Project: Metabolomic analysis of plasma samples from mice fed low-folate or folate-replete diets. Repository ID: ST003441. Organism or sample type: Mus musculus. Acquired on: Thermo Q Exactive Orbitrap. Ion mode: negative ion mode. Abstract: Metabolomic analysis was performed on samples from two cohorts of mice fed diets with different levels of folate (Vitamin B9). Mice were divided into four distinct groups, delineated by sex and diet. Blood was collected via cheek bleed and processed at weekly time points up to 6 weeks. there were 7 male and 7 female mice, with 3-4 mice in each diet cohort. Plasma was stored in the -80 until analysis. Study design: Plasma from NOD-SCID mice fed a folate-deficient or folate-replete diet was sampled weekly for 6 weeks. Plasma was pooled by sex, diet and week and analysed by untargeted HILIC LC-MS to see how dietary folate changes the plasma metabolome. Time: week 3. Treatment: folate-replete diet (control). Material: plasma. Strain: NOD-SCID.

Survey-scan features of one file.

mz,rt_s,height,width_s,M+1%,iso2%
151.040,351,2.3e5,23,-,-
89.013,351,9.9e4,19,-,-
248.973,351,8.6e4,7,-,-
88.919,351,7.0e4,13,-,-
184.962,351,6.3e4,153,-,-
170.119,351,5.8e4,46,-,-
89.033,352,2.4e5,9,-,-
211.009,352,1.3e5,3,-,-
172.019,352,1.0e5,19,-,-
187.014,352,8.9e4,14,-,-
117.056,352,8.6e4,6,-,-
261.150,352,6.7e4,9,-,-
202.109,352,5.0e4,16,-,-
89.031,354,2.4e5,16,-,-
296.764,354,1.2e5,29,-,-
203.869,354,1.0e5,80,-,-
698.489,354,4.5e4,6,-,-
89.047,355,3.3e5,15,-,-
285.800,355,9.6e4,17,-,-
247.064,355,6.7e4,7,-,-
155.108,355,6.5e4,13,-,-
135.945,355,4.6e4,25,-,-
125.036,355,4.4e4,58,-,-
89.048,356,2.8e5,7,-,-
826.073,356,2.1e5,78,21,-
822.582,356,6.7e4,92,-,-
91.040,356,5.8e4,12,-,-
154.088,356,5.3e4,75,-,-
166.994,356,4.7e4,38,-,-
241.145,356,3.5e4,8,-,-
73.030,357,1.6e5,20,-,-
74.991,357,5.6e4,168,-,-
236.954,357,3.2e4,12,-,-
159.887,359,1.7e5,15,-,-
273.077,359,1.4e5,13,-,-
186.906,359,1.0e5,9,-,-
161.885,359,1.0e5,16,-,-
250.818,359,6.2e4,11,-,-
339.928,359,5.5e4,11,-,-
235.954,361,2.2e5,19,-,-
313.932,361,1.5e5,16,17,-
251.032,361,7.2e4,9,-,-
229.083,361,6.8e4,15,-,-
188.904,361,5.7e4,8,-,-
215.065,361,5.5e4,13,-,-
152.920,361,5.3e4,14,-,-
248.820,361,4.8e4,9,-,-
90.954,362,4.2e4,33,-,-
324.073,363,5.1e4,18,-,-
166.062,363,3.9e4,13,-,-
150.921,364,1.1e5,16,-,-
152.003,367,2.6e5,18,-,-
263.078,367,1.1e5,20,-,-
352.052,367,5.7e4,9,-,-
444.200,367,5.7e4,19,-,-
94.983,367,5.6e4,11,-,-
298.914,367,5.5e4,29,-,-
130.093,368,8.3e4,16,-,-
95.025,368,3.3e4,21,-,-
116.036,369,1.7e5,15,-,-
304.053,369,7.1e4,8,-,-
122.073,369,7.1e4,15,-,-
130.092,369,6.5e4,16,-,-
329.049,369,6.1e4,12,-,-
166.062,369,6.0e4,12,-,-
235.040,369,4.9e4,19,-,-
209.828,369,4.6e4,15,-,-
289.056,370,3.1e5,14,11,-
136.101,370,1.6e5,13,-,-
426.191,370,5.6e4,11,-,-
381.204,370,4.3e4,41,-,-
130.094,370,3.8e4,19,-,-
130.048,370,3.7e4,18,-,-
351.057,370,3.3e4,14,-,-
116.072,371,3.2e5,14,-,-
478.162,371,1.3e5,15,-,-
449.026,371,1.2e5,20,-,-
330.070,371,1.0e5,16,-,-
130.082,371,8.8e4,16,-,-
130.084,371,7.6e4,7,-,-
181.037,371,6.9e4,16,-,-
130.081,371,6.5e4,14,-,-
231.099,371,6.3e4,18,-,-
174.955,371,4.2e4,15,-,-
305.030,371,4.0e4,11,-,-
130.096,371,3.2e4,14,-,-
178.073,372,1.2e5,13,-,-
169.018,372,8.9e4,13,-,-
406.135,372,8.6e4,11,-,-
557.139,372,5.8e4,13,-,-
283.802,372,5.3e4,81,-,-
456.118,372,4.6e4,11,-,-
243.136,372,4.5e4,16,-,-
347.147,372,3.9e4,21,-,-
130.127,372,3.6e4,15,-,-
448.029,372,3.2e4,14,-,-
268.071,374,8.5e4,15,-,-
127.040,374,6.5e4,20,-,-
239.060,374,5.1e4,43,-,-
111.045,374,3.6e4,21,-,-
543.141,374,3.1e4,11,-,-
173.010,375,1.4e5,28,-,-
230.115,376,6.9e4,21,-,-
154.063,376,6.6e4,21,-,-
211.098,376,5.2e4,47,-,-
223.135,376,3.7e4,45,-,-
397.121,376,3.5e4,7,-,-
126.905,377,3.0e5,5,-,-
144.067,377,7.4e4,16,-,-
535.155,377,7.2e4,15,-,-
217.053,377,5.5e4,8,-,-
144.111,377,5.2e4,19,-,-
213.014,377,3.9e4,18,-,-
208.098,377,3.6e4,61,-,-
217.083,378,1.3e5,18,-,-
201.089,378,1.1e5,16,-,-
418.099,378,9.5e4,11,-,-
320.163,378,5.5e4,15,-,-
225.089,378,4.7e4,13,-,-
396.117,379,1.9e5,12,-,-
315.735,379,7.4e4,13,-,-
493.146,379,7.3e4,12,-,-
306.769,379,5.2e4,9,-,-
219.172,379,4.9e4,29,-,-
79.957,379,4.7e4,35,-,-
317.080,379,4.5e4,19,-,-
224.093,379,4.0e4,53,-,-
188.037,379,3.6e4,22,-,-
185.046,379,3.4e4,15,-,-
766.545,379,3.4e4,23,-,-
305.083,379,3.4e4,12,-,-
126.905,381,4.1e5,8,-,-
215.838,381,3.4e5,13,-,-
150.018,381,3.0e5,18,-,-
217.836,381,1.7e5,12,-,-
297.769,381,1.0e5,13,-,-
223.009,381,8.9e4,11,-,-
316.740,381,8.3e4,8,-,-
299.069,381,7.5e4,20,-,-
136.992,381,6.1e4,81,-,-
133.051,381,4.5e4,15,-,-
221.183,381,4.0e4,76,-,-
241.109,381,3.9e4,25,-,-
128.019,381,3.7e4,9,-,-
311.115,381,3.6e4,137,-,-
289.141,382,2.2e5,18,-,-
339.124,382,2.0e5,16,-,-
161.046,382,1.6e5,23,-,-
303.001,382,1.2e5,22,32,-
295.771,382,1.2e5,12,-,-
303.998,382,9.5e4,20,-,-
300.987,382,9.4e4,12,-,-
127.997,382,9.2e4,8,-,-
95.014,382,9.1e4,14,-,-
883.541,382,6.4e4,38,-,-
313.737,382,5.6e4,13,-,-
304.771,382,5.4e4,11,-,-
206.838,382,4.7e4,12,-,-
228.799,382,4.3e4,8,-,-
756.561,382,4.3e4,32,-,-
128.052,382,3.4e4,11,-,-
151.007,382,3.4e4,14,-,-
224.804,383,2.7e5,12,-,-
226.802,383,1.9e5,13,-,-
257.078,383,1.3e5,13,-,-
216.969,383,1.0e5,21,-,-
960.652,383,6.8e4,15,-,-
173.987,383,4.8e4,9,-,-
256.060,383,3.6e4,22,-,-
386.183,383,3.4e4,21,-,-
182.050,383,3.2e4,9,-,-
144.046,383,3.2e4,8,-,-
203.075,384,2.1e5,11,-,-
129.033,384,1.3e5,14,-,-
445.130,384,9.4e4,13,-,-
176.057,384,8.3e4,16,-,-
156.054,384,8.2e4,16,-,-
153.054,384,8.1e4,14,-,-
100.041,384,7.9e4,13,-,-
858.529,384,7.3e4,22,-,-
374.117,384,6.7e4,23,-,-
131.010,384,5.8e4,8,-,-
565.198,384,5.8e4,13,-,-
227.932,384,5.3e4,20,-,-
861.556,384,5.2e4,32,-,-
370.082,384,4.7e4,14,-,-
422.220,384,4.1e4,14,-,-
226.109,384,4.1e4,38,-,-
121.041,384,4.1e4,14,-,-
281.151,384,4.0e4,67,-,-
318.738,384,4.0e4,7,-,-
152.036,384,3.6e4,100,-,-
247.094,384,3.5e4,14,-,-
411.128,384,3.2e4,13,-,-
199.062,384,3.1e4,13,-,-
136.863,385,2.8e5,82,-,-
142.067,385,2.5e5,16,-,-
320.063,385,1.3e5,19,-,-
330.997,385,9.2e4,14,-,-
640.246,385,8.2e4,13,-,-
580.181,385,7.0e4,12,-,-
505.133,385,6.7e4,8,-,-
225.934,385,6.6e4,20,-,-
139.999,385,6.4e4,12,-,-
190.010,385,6.1e4,21,-,-
327.998,385,5.7e4,8,-,-
218.967,385,5.4e4,16,-,-
269.104,385,4.7e4,34,-,-
165.992,385,3.9e4,14,-,-
885.601,385,3.7e4,19,-,-
962.665,385,3.7e4,14,-,-
396.867,385,3.5e4,15,-,-
338.053,385,3.5e4,13,-,-
762.514,385,3.3e4,9,-,-
139.052,386,3.2e5,14,9,-
407.174,386,2.0e5,12,18,-
379.979,386,2.0e5,20,-,-
128.039,386,1.8e5,15,-,-
159.093,386,1.2e5,18,-,-
128.042,386,1.0e5,13,-,-
437.016,386,7.1e4,16,-,-
405.975,386,6.3e4,12,-,-
403.046,386,6.1e4,14,-,-
253.020,386,5.6e4,16,-,-
128.027,386,5.4e4,12,-,-
484.994,386,4.1e4,15,-,-
98.398,386,4.0e4,46,-,-
308.015,386,3.3e4,15,-,-
218.046,386,3.2e4,8,-,-
455.026,388,7.7e4,16,-,-
376.090,388,7.6e4,16,-,-
162.078,388,7.3e4,13,-,-
361.968,388,7.2e4,20,-,-
167.108,388,5.3e4,118,-,-
186.057,388,5.0e4,19,-,-
988.682,388,4.1e4,19,-,-
194.119,388,3.4e4,139,-,-
130.066,388,3.3e4,18,-,-
241.145,388,3.3e4,16,-,-
181.062,388,3.1e4,14,-,-
408.091,389,3.4e5,20,18,9
140.987,389,3.3e5,13,-,-
265.095,389,2.2e5,16,15,-
204.081,389,1.4e5,18,-,-
888.572,389,7.7e4,43,-,-
655.229,389,6.4e4,12,-,-
324.073,389,4.8e4,14,-,-
157.077,389,3.1e4,18,-,-
430.159,390,1.4e5,18,-,-
165.093,390,8.8e4,151,-,-
302.052,390,8.7e4,19,-,-
451.137,390,8.4e4,18,-,-
190.055,390,6.6e4,14,-,-
859.540,390,5.8e4,25,-,-
337.143,390,5.6e4,21,-,-
292.892,390,5.3e4,28,-,-
173.082,390,3.7e4,34,-,-
310.903,390,3.4e4,19,-,-
95.025,390,3.3e4,99,-,-
316.111,391,1.3e5,15,-,-
142.999,391,1.2e5,18,-,-
253.050,391,1.1e5,15,-,-
961.655,391,3.9e4,15,-,-
294.994,391,3.3e4,11,-,-
328.156,391,3.2e4,40,-,-
310.097,392,3.3e5,16,12,-
265.057,393,1.3e5,21,-,-
241.039,393,1.1e5,32,-,-
392.127,393,9.1e4,26,-,-
352.108,393,6.0e4,32,-,-
208.935,393,4.1e4,18,-,-
495.120,395,3.4e5,22,22,-
322.010,395,1.7e5,32,-,-
201.114,395,1.0e5,27,-,-
182.013,395,6.5e4,14,-,-
233.925,395,5.8e4,26,-,-
229.156,395,5.3e4,21,-,-
281.032,395,4.5e4,17,-,-
419.012,395,4.0e4,81,-,-
254.016,395,3.9e4,20,-,-
259.921,395,3.8e4,51,-,-
181.088,395,3.6e4,142,-,-
348.088,396,2.5e5,24,17,-
328.024,396,1.1e5,13,-,-
349.126,396,4.9e4,15,-,-
884.544,396,4.4e4,28,-,-
234.922,396,3.2e4,18,-,-
147.030,397,8.9e4,28,-,-
185.057,397,7.1e4,17,-,-
411.091,397,5.4e4,29,-,-
159.030,397,5.2e4,20,-,-
357.215,397,4.9e4,23,-,-
331.030,397,4.4e4,17,-,-
170.083,397,3.9e4,130,-,-
173.540,397,3.7e4,19,-,-
89.026,397,3.5e4,19,-,-
414.109,397,3.2e4,15,-,-
272.884,397,3.2e4,25,-,-
280.904,398,3.6e4,12,-,-
232.925,399,2.7e5,25,-,-
121.051,399,6.3e4,12,-,-
298.914,399,6.1e4,15,-,-
160.062,399,6.0e4,17,-,-
343.993,399,5.4e4,13,-,-
395.974,399,4.7e4,8,-,-
317.996,401,7.8e4,11,-,-
301.141,401,4.8e4,22,-,-
219.172,401,3.5e4,40,-,-
325.982,401,3.3e4,9,-,-
145.062,402,3.8e4,13,-,-
169.062,402,3.7e4,21,-,-
361.039,402,3.2e4,9,-,-
343.065,402,3.2e4,7,-,-
82.030,403,8.2e4,18,-,-
127.052,403,6.7e4,15,-,-
141.067,403,5.9e4,20,-,-
159.067,403,4.3e4,156,-,-
192.034,403,4.2e4,13,-,-
194.058,403,3.9e4,11,-,-
242.079,404,3.9e5,13,9,-
126.987,404,3.7e5,5,-,-
103.999,404,7.7e4,80,-,-
386.078,404,6.2e4,9,-,-
142.051,404,5.4e4,25,-,-
312.113,404,4.6e4,12,-,-
264.061,404,4.1e4,11,-,-
209.828,404,3.8e4,91,-,-
292.104,404,3.4e4,13,-,-
269.213,404,3.2e4,54,-,-
79.957,405,1.3e5,6,-,-
340.105,405,1.0e5,15,-,-
249.008,405,1.0e5,16,-,-
163.051,405,4.5e4,14,-,-
346.082,405,4.3e4,12,-,-
159.078,405,3.4e4,18,-,-
367.152,407,8.2e4,12,-,-
90.971,407,4.4e4,51,-,-
376.935,408,1.1e5,19,-,-
198.866,408,1.1e5,163,-,-
334.120,408,9.1e4,11,-,-
180.053,408,7.8e4,13,-,-
74.025,408,6.7e4,16,-,-
134.028,408,5.9e4,13,-,-
336.080,408,4.3e4,12,-,-
217.053,408,4.3e4,16,-,-
320.174,408,4.1e4,19,-,-
222.099,408,3.7e4,19,-,-
155.072,408,3.6e4,96,-,-
279.164,408,3.3e4,28,-,-
131.035,409,1.6e5,18,-,-
122.976,409,1.3e5,27,-,-
145.051,409,1.2e5,19,-,-
116.035,409,1.2e5,15,-,-
298.957,409,1.1e5,16,-,-
308.078,409,1.1e5,15,-,-
202.969,409,9.6e4,13,-,-
203.054,409,8.5e4,15,-,-
316.085,409,6.1e4,11,-,-
219.019,409,6.0e4,14,-,-
353.127,409,5.5e4,9,-,-
366.996,409,5.0e4,15,-,-
445.015,409,4.3e4,8,-,-
404.980,409,3.7e4,9,-,-
361.082,409,3.5e4,7,-,-
111.045,409,3.2e4,57,-,-
478.124,409,3.2e4,8,-,-
250.037,409,3.2e4,13,-,-
909.554,409,3.2e4,18,-,-
113.025,410,4.0e5,12,6,-
367.038,410,3.9e5,11,13,7
247.064,410,3.7e5,12,11,-
79.957,410,2.0e5,9,-,-
168.051,410,1.7e5,374,-,-
303.120,410,1.7e5,21,-,-
318.997,410,1.7e5,16,-,-
196.073,410,1.2e5,15,-,-
265.148,410,1.2e5,55,-,-
301.006,410,1.1e5,18,-,-
344.017,410,1.1e5,13,-,-
374.150,410,1.0e5,12,-,-
297.047,410,9.8e4,16,-,-
499.185,410,9.8e4,7,-,-
201.035,410,9.5e4,13,-,-
116.929,410,8.7e4,60,-,-
71.014,410,8.5e4,19,-,-
365.136,410,8.3e4,14,-,-
249.150,410,8.0e4,170,-,-
299.990,410,7.3e4,15,-,-
455.159,410,6.9e4,8,-,-
229.034,410,6.9e4,13,-,-
187.867,410,6.7e4,39,-,-
160.992,410,6.6e4,14,-,-
227.794,410,6.3e4,35,-,-
156.067,410,6.0e4,56,-,-
285.046,410,5.8e4,18,-,-
241.010,410,5.8e4,14,-,-
311.043,410,5.3e4,9,-,-
311.169,410,5.1e4,15,-,-
896.604,410,4.4e4,19,-,-
303.766,410,4.4e4,37,-,-
